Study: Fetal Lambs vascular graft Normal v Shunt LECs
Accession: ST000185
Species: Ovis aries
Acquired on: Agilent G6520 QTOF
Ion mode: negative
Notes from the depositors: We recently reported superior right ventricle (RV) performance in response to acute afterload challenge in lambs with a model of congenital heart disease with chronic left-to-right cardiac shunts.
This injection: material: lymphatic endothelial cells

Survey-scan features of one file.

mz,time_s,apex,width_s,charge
408.839,794,9.7e2,43,-
424.836,794,8.6e2,11,-
422.844,794,8.5e2,8,-
171.139,795,1.4e3,9,-
252.902,795,1.3e3,97,-
420.845,795,8.6e2,24,-
155.946,796,8.0e2,18,-
129.090,798,8.3e2,76,-
422.840,799,9.0e2,9,-
433.295,800,1.1e3,19,-
135.971,800,9.9e2,57,-
402.791,804,9.8e2,10,-
984.985,804,8.6e2,18,-
978.970,804,7.7e2,15,-
199.169,805,9.6e2,8,-
227.201,806,1.2e3,48,-
194.934,806,8.2e2,16,-
235.178,807,7.7e2,5,-
256.899,808,1.1e3,34,-
194.902,808,1.1e3,10,-
400.796,809,1.5e3,79,-
706.993,809,1.5e3,151,-
398.804,811,1.2e3,13,-
149.003,811,8.1e2,15,-
115.075,812,1.2e3,110,-
202.992,812,9.2e2,5,-
908.051,813,1.4e3,57,-
262.933,813,9.4e2,8,-
252.902,814,1.3e3,19,-
402.791,814,1.0e3,59,-
414.816,814,8.6e2,12,-
233.044,815,1.0e3,38,-
410.830,818,1.0e3,9,-
426.836,818,8.8e2,14,-
969.007,818,7.7e2,20,-
252.901,819,1.3e3,9,-
199.168,819,1.1e3,19,-
396.832,820,9.5e2,21,-
424.838,822,1.2e3,27,-
398.815,822,9.3e2,15,-
194.932,824,8.6e2,11,-
192.884,825,8.8e2,16,-
422.841,826,1.0e3,28,-
204.913,826,9.2e2,36,-
258.914,827,9.2e2,37,-
116.960,828,1.0e3,47,-
396.837,828,1.0e3,13,-
194.988,829,9.0e2,10,-
433.294,830,1.4e3,46,1
311.172,830,7.8e2,12,-
474.839,830,7.6e2,20,-
176.045,831,1.2e3,80,-
156.950,831,7.8e2,13,-
121.030,832,1.3e3,81,-
420.848,832,8.8e2,30,-
1176.232,833,8.4e2,62,-
202.992,833,8.1e2,22,-
204.910,834,9.7e2,8,-
284.268,834,8.5e2,53,-
474.829,836,7.7e2,20,-
173.957,837,1.4e3,38,-
261.130,837,8.6e2,43,-
780.027,840,1.2e3,140,-
424.841,840,1.1e3,4,-
261.132,842,8.6e2,20,-
174.956,843,1.2e3,34,-
264.928,843,8.6e2,29,-
766.014,843,8.3e2,41,-
766.009,845,7.8e2,25,-
410.827,846,1.5e3,27,-
192.883,846,8.4e2,8,-
261.128,846,8.1e2,8,-
412.820,847,1.3e3,59,-
882.997,847,9.0e2,64,-
300.991,847,8.6e2,61,-
172.830,848,1.4e3,92,-
424.836,848,1.2e3,19,1
396.830,848,9.1e2,15,-
196.880,848,8.2e2,15,-
420.852,848,8.0e2,9,-
984.999,848,7.6e2,28,-
199.170,849,1.2e3,44,-
311.168,849,8.2e2,45,-
691.972,850,1.1e3,59,-
1015.990,850,1.1e3,58,-
233.046,850,8.6e2,9,-
908.053,851,1.3e3,42,-
416.807,851,8.5e2,31,-
978.976,851,8.0e2,49,-
155.947,852,1.0e3,57,-
280.233,852,8.0e2,14,-
227.201,853,9.9e2,41,-
178.865,853,9.2e2,21,-
291.197,854,8.2e2,23,-
282.252,856,1.5e3,93,-
176.044,856,1.0e3,9,-
192.882,857,1.0e3,10,-
408.844,857,9.6e2,13,-
262.930,857,8.4e2,19,-
867.003,857,8.3e2,29,-
